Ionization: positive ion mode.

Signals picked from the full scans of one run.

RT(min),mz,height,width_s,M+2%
5.71,391.201,9.1e0,3,-
5.72,515.262,3.2e1,4,-
5.72,110.024,1.4e1,9,-
5.73,155.006,4.1e1,2,-
5.73,182.988,1.6e1,4,-
5.73,649.289,8.1e0,2,-
5.74,185.987,1.3e1,3,-
5.75,201.015,2.0e1,8,-
5.75,655.179,1.8e1,3,-
5.77,143.966,8.1e0,5,-
5.78,508.358,8.1e0,4,-
5.78,309.235,1.3e1,4,-
5.78,671.201,1.3e1,4,-
5.79,149.960,1.0e1,3,-
5.81,110.022,1.6e1,8,-
5.81,659.164,1.3e1,3,-
5.81,1213.422,1.0e1,4,-
5.82,219.112,3.2e1,4,-
5.83,1123.382,4.5e1,4,-
5.89,115.971,1.5e1,4,-
5.92,102.096,2.1e1,10,-
5.93,689.228,3.1e1,5,-
5.93,719.391,1.0e1,4,-
5.94,155.006,2.5e1,2,-
5.94,1465.004,2.3e1,3,-
5.95,367.110,1.5e1,3,-
5.97,685.183,3.4e1,3,-
5.98,931.820,8.1e0,5,-
5.99,1051.966,1.8e1,3,-
5.99,112.015,1.6e1,3,-
6.00,142.970,1.2e1,4,-
6.00,115.969,1.7e1,3,-
6.02,112.022,2.5e1,6,-
6.03,469.119,4.5e1,3,-
6.03,110.024,1.6e1,9,-
6.05,353.100,2.5e1,8,-
6.05,776.227,3.0e1,3,-
6.07,761.215,2.1e1,4,-
6.09,128.959,3.9e1,19,-
6.10,110.020,1.7e1,6,-
6.11,201.017,2.2e1,7,-
6.11,629.139,5.5e1,4,-
6.12,1704.575,1.2e1,5,-
6.14,155.005,2.8e1,5,-
6.15,102.095,3.4e1,9,-
6.15,186.962,2.4e1,6,-
6.15,1123.286,1.3e1,4,-
6.16,115.965,1.2e1,5,-
6.20,478.163,2.5e1,5,-
6.20,493.144,1.2e1,6,-
6.21,442.277,1.5e1,5,-
6.22,110.024,1.8e1,9,-
6.22,149.958,9.1e0,6,-
6.23,342.321,3.7e1,4,-
6.23,201.017,2.2e1,6,-
6.23,227.028,1.9e1,3,-
6.24,115.972,1.3e1,6,-
6.25,115.081,1.3e1,4,-
6.27,114.974,1.0e1,4,-
6.27,331.095,1.6e1,4,-
6.27,185.994,1.4e1,8,-
6.27,159.974,1.3e1,3,-
6.27,111.982,1.2e1,8,-
6.30,128.956,3.9e1,8,-
6.31,714.295,2.9e1,5,-
6.31,257.236,2.6e1,5,-
6.31,169.982,1.2e1,5,-
6.33,172.002,1.0e1,6,-
6.34,457.127,4.2e1,5,-
6.35,479.180,1.8e1,5,-
6.37,478.163,4.6e1,5,-
6.38,299.241,1.2e1,4,-
6.38,139.996,8.1e0,3,-
6.39,281.233,3.0e1,4,-
6.40,201.016,3.0e1,9,-
6.40,102.097,2.4e1,5,-
6.40,111.527,1.1e1,6,-
6.40,142.971,8.1e0,8,-
6.41,112.021,2.5e1,19,-
6.41,521.273,1.1e1,4,-
6.43,195.145,5.1e1,4,-
6.43,149.139,1.8e1,4,-
6.44,149.135,1.9e1,5,-
6.44,169.987,1.2e1,4,-
6.45,669.182,1.8e1,6,-
6.46,419.113,4.0e1,5,-
6.46,1461.483,2.4e1,5,-
6.46,102.095,1.9e1,4,-
6.47,405.132,2.7e1,3,-
6.50,112.962,1.5e1,6,-
6.51,100.513,1.5e1,13,-
6.54,115.967,1.1e1,4,-
6.55,186.961,2.2e1,5,-
6.56,191.152,9.0e0,5,-
6.58,201.020,2.3e1,3,-
6.58,169.979,1.4e1,9,-
6.59,169.987,1.4e1,6,-
6.59,711.377,1.1e1,3,-
6.60,567.323,3.5e1,5,-
6.60,182.992,2.8e1,7,-
6.60,316.245,1.2e1,4,-
6.60,145.942,1.1e1,3,-
6.60,801.307,2.3e1,3,-
6.60,271.222,1.6e1,5,-
6.61,513.315,1.1e1,4,-
6.61,158.014,1.0e1,5,-
6.62,139.994,1.8e1,5,-
6.63,102.096,2.3e1,5,-
6.63,201.013,1.9e1,5,-
6.65,159.970,1.5e1,6,-
6.66,171.999,1.0e1,3,-
6.67,143.971,1.4e1,4,-
6.68,201.016,2.5e1,6,-
6.69,112.023,2.4e1,4,-
6.69,185.991,1.7e1,10,-
6.69,112.965,1.6e1,4,-
6.71,111.528,8.2e0,8,-
6.72,115.971,1.5e1,15,-
6.73,155.007,3.2e1,11,-
6.73,111.990,1.4e1,5,-
6.74,112.020,2.3e1,6,-
6.76,186.968,3.2e1,4,-
6.77,285.181,5.8e1,6,-
6.77,102.098,2.2e1,7,-
6.79,112.965,1.5e1,6,-
6.79,102.019,1.1e1,5,-
6.82,100.514,2.0e1,5,-
6.82,111.524,1.0e1,8,-
6.85,110.022,2.1e1,29,-
6.85,114.978,1.0e1,4,-
6.86,128.958,4.7e1,39,-
6.86,142.969,9.1e0,6,-
6.87,182.993,2.0e1,4,-
6.87,185.995,1.6e1,4,-
6.92,102.094,2.6e1,10,-
6.93,285.180,3.2e1,7,-
6.94,130.973,4.3e1,68,-
6.96,600.331,3.2e1,3,-
6.96,115.968,1.7e1,6,-
6.97,139.995,1.2e1,4,-
6.98,599.314,4.6e1,5,-
6.98,201.016,2.1e1,5,-
7.00,186.964,2.8e1,12,-
7.00,185.990,1.9e1,7,-
7.00,159.969,1.1e1,4,-
7.01,241.894,1.0e1,3,-
7.01,139.966,8.1e0,4,-
7.04,112.964,1.0e1,4,-
7.04,159.969,1.1e1,4,-
7.06,130.972,3.9e1,7,-
7.06,201.015,2.3e1,4,-
7.06,159.974,1.3e1,6,-
7.09,100.515,1.4e1,8,-
7.09,645.321,9.5e0,4,-
7.12,367.195,4.2e1,4,-
7.12,1092.534,2.7e1,3,-
7.12,239.189,1.8e1,4,-
7.13,159.124,5.2e1,5,-
7.13,177.135,5.1e1,6,-
7.13,708.393,3.8e1,4,-
7.13,709.402,3.3e1,4,-
7.13,384.166,2.2e1,5,-
7.13,594.277,1.6e1,3,-
7.13,115.971,1.4e1,5,-
7.13,107.091,1.4e1,3,-
7.14,346.272,4.2e1,4,-
7.14,235.178,3.7e1,5,-
7.14,680.443,2.8e1,5,-
7.14,692.383,2.2e1,5,-
7.14,775.294,1.6e1,3,-
7.14,813.295,1.0e1,4,-
7.15,385.171,5.9e1,6,-
7.15,163.045,1.6e1,4,-
7.17,114.974,9.7e0,3,-
7.19,133.108,1.7e1,5,-
7.19,382.150,1.4e1,3,-
7.19,130.016,8.2e0,5,-
7.20,361.284,1.4e1,4,-
7.20,115.968,1.3e1,2,-
7.20,863.235,1.0e1,5,-
7.21,362.159,1.1e1,4,-
7.22,616.296,9.1e0,5,-
7.24,159.972,1.3e1,3,-
7.25,142.968,1.4e1,4,-
7.25,113.022,8.1e0,3,-
7.26,114.975,1.2e1,5,-
7.26,184.984,9.1e0,3,-
7.26,110.023,2.1e1,20,-
7.29,128.957,4.7e1,17,-
7.30,155.006,3.3e1,6,-
7.30,115.969,1.2e1,3,-
7.31,186.967,3.4e1,4,-
7.31,143.970,1.2e1,7,-
7.31,184.989,9.1e0,3,-
7.32,182.993,2.6e1,10,-
7.32,145.933,1.0e1,5,-
7.33,185.994,1.7e1,12,-
7.35,130.973,3.8e1,30,-
7.35,111.986,2.2e1,6,-
7.36,241.890,1.0e1,5,-
7.37,396.239,3.1e1,2,-
7.37,130.969,4.4e1,7,-
7.37,100.513,1.7e1,26,-
7.37,127.047,1.3e1,3,-
7.37,432.126,1.2e1,4,-
7.38,201.017,2.7e1,15,-
7.40,186.965,3.0e1,3,-
7.40,111.529,9.1e0,7,-
7.42,112.021,3.2e1,11,-
7.42,143.961,1.0e1,4,-
7.42,112.964,9.7e0,3,-
7.43,115.971,1.6e1,7,-
7.44,102.096,2.7e1,19,-
7.49,285.077,3.6e1,3,-
7.49,182.993,3.1e1,5,-
7.49,123.124,2.4e1,8,-
7.49,105.073,1.1e1,4,-
7.50,324.097,2.3e1,5,-
7.53,186.965,2.4e1,8,-
7.53,696.394,1.6e1,4,-
7.53,178.140,1.3e1,5,-
7.54,613.310,5.8e1,6,-
7.54,362.299,4.5e1,4,-
7.54,685.469,4.2e1,3,-
7.54,376.311,3.2e1,11,-
7.54,171.107,2.4e1,6,-
7.55,177.135,5.4e1,7,-
7.55,720.417,3.7e1,5,-
7.55,133.106,2.8e1,7,-
7.55,301.263,1.7e1,3,-
7.56,683.490,4.8e1,3,-
7.56,389.178,3.3e1,6,-
7.56,308.101,2.0e1,6,-
7.56,150.147,1.6e1,4,-
7.56,617.306,1.5e1,3,-
7.57,367.161,2.6e1,5,-
7.57,107.090,1.9e1,3,-
7.57,583.346,1.1e1,2,-
7.57,1102.572,9.1e0,3,-
7.58,201.015,2.0e1,3,-
7.58,386.187,1.9e1,7,-
7.59,158.966,5.4e1,5,-
7.59,323.094,4.4e1,5,-
7.60,128.955,3.5e1,9,-
7.61,362.305,2.6e1,3,-
7.62,201.019,2.6e1,4,-
7.63,313.248,1.3e1,6,-
7.63,111.526,1.3e1,3,-
7.64,389.171,1.8e1,5,-
7.64,497.226,9.1e0,5,-
7.64,155.113,8.1e0,7,-
7.64,387.179,4.5e1,2,-
7.64,485.255,4.4e1,4,-
7.64,600.332,4.4e1,5,-
7.64,135.121,3.6e1,10,-
7.64,186.969,2.2e1,6,-
7.65,137.138,4.6e1,4,-
7.65,167.151,2.8e1,5,-
7.65,453.278,2.8e1,3,-
7.65,121.109,2.8e1,4,-
7.65,866.387,2.5e1,3,-
7.65,865.397,2.2e1,2,-
7.65,569.370,2.0e1,3,-
7.65,310.110,1.7e1,4,-
7.65,467.283,1.5e1,6,-
7.65,749.322,1.5e1,5,-
7.66,496.226,1.9e1,3,-
7.66,105.073,1.8e1,6,-
7.66,215.177,1.3e1,4,-
7.67,596.329,2.1e1,3,-
7.67,109.106,1.0e1,6,-
7.67,113.101,9.1e0,5,-
7.67,297.247,8.8e0,2,-
7.70,155.003,2.7e1,9,-
7.70,139.988,1.5e1,4,-
7.72,133.111,1.8e1,4,-
7.73,139.964,8.1e0,3,-
7.75,239.074,1.2e1,6,-
7.76,143.972,1.3e1,4,-
7.76,158.010,1.1e1,5,-
7.77,137.139,1.8e1,3,-
7.78,186.966,2.9e1,8,-
7.78,100.511,1.4e1,2,-
7.81,115.970,1.6e1,5,-
7.82,112.020,3.8e1,29,-
7.83,182.990,2.5e1,6,-
7.85,139.994,1.8e1,10,-
7.85,524.269,1.1e1,6,-
7.86,130.973,4.3e1,22,-
7.86,143.969,1.2e1,5,-
7.86,186.969,3.6e1,3,-
7.86,184.990,8.1e0,4,-
7.87,110.022,2.2e1,14,-
7.87,487.282,1.5e1,5,-
7.87,684.281,9.8e0,4,-
7.88,607.325,4.0e1,4,-
7.89,257.236,4.3e1,5,-
7.89,569.331,1.3e1,3,-
7.90,111.988,1.4e1,3,-
7.90,679.270,1.3e1,8,-
7.91,607.317,3.1e1,4,-
7.91,637.246,2.1e1,6,-
7.91,513.297,2.0e1,7,-
7.91,485.303,3.0e1,5,-
7.91,682.276,1.6e1,9,-
7.91,467.276,9.9e0,6,-
7.92,565.310,1.9e1,11,-
7.93,299.253,3.0e1,4,-
7.93,548.304,1.3e1,6,-
7.95,111.525,1.2e1,5,-
7.97,185.995,1.3e1,10,-
7.97,184.993,1.0e1,5,-
7.97,638.251,5.3e1,7,-
7.97,155.004,3.5e1,3,-
7.98,640.265,1.4e1,3,-
7.99,299.249,2.3e1,4,-
7.99,532.306,1.1e1,3,-
8.01,128.959,5.0e1,17,-
8.02,171.996,1.2e1,4,-
8.02,607.312,2.1e1,2,-
8.02,547.313,2.0e1,3,-
8.03,257.237,2.6e1,6,-
8.04,155.003,3.3e1,7,-
8.05,140.996,1.2e1,3,-
8.07,115.970,2.1e1,9,-
8.08,111.990,1.5e1,5,-
8.08,112.963,1.1e1,8,-
8.08,201.016,3.0e1,26,-
8.08,102.097,2.2e1,13,-
8.08,111.526,1.2e1,3,-
8.08,149.024,9.1e0,4,-
8.12,182.992,3.0e1,6,-
8.13,186.968,3.1e1,6,-
8.13,142.970,1.5e1,2,-
8.13,143.966,1.3e1,5,-
8.18,241.893,1.3e1,4,-
8.19,128.959,4.2e1,6,-
8.19,130.974,3.4e1,6,-
8.19,143.961,1.4e1,2,-
8.21,114.976,9.1e0,4,-
8.23,149.029,8.5e0,4,-
8.24,186.968,2.9e1,4,-
8.27,154.998,3.1e1,6,-
8.27,113.020,8.1e0,14,-
8.29,201.015,2.4e1,6,-
8.30,115.969,1.7e1,6,-
8.30,111.988,1.7e1,3,-
8.30,114.976,1.0e1,9,-
8.30,112.521,1.0e1,7,-
8.31,130.971,3.5e1,11,-
8.32,102.096,2.1e1,11,-
8.33,158.010,1.6e1,3,-
8.33,111.519,1.1e1,7,-
8.36,186.961,2.6e1,4,-
8.38,159.970,1.3e1,6,-
8.40,115.973,1.7e1,5,-
8.41,142.964,8.2e0,4,-
8.42,111.524,1.4e1,10,-
8.44,102.097,1.8e1,5,-
8.46,115.965,1.7e1,7,-
8.46,112.021,4.1e1,56,-
8.48,128.957,4.9e1,24,-
8.48,169.983,2.2e1,5,-
8.50,143.960,1.2e1,4,-
8.51,201.014,2.4e1,6,-
8.51,102.093,2.1e1,3,-
8.52,182.989,2.5e1,3,-
8.52,241.890,1.4e1,7,-
8.53,184.988,1.3e1,6,-
8.53,114.975,1.0e1,4,-
8.56,140.996,1.3e1,5,-
8.57,141.003,1.0e1,4,-
8.57,201.015,2.8e1,4,-
8.57,387.180,9.8e0,4,-
8.59,130.973,3.6e1,23,-
8.61,115.968,2.1e1,10,-
8.61,432.254,9.1e0,4,-
8.63,102.096,2.1e1,7,-
8.63,142.993,9.1e0,2,-
8.64,111.985,2.2e1,4,-
8.64,169.987,1.8e1,5,-
8.65,112.965,1.3e1,5,-
8.66,201.019,2.5e1,6,-
8.66,497.312,1.1e1,6,-
8.67,113.016,1.0e1,3,-
8.68,467.302,1.1e1,4,-
8.68,186.964,4.3e1,14,-
8.69,159.974,1.3e1,6,-
8.69,142.969,1.0e1,7,-
8.72,182.988,2.5e1,4,-
8.72,169.984,1.5e1,5,-
8.73,241.891,1.7e1,4,-
8.75,201.016,2.6e1,8,-
8.76,165.985,8.1e0,3,-
8.78,155.006,3.7e1,5,-
8.78,334.241,9.1e0,4,-
8.80,111.521,1.3e1,7,-
8.82,110.022,2.7e1,22,-
8.85,117.970,1.0e1,2,-
8.85,112.522,9.1e0,8,-
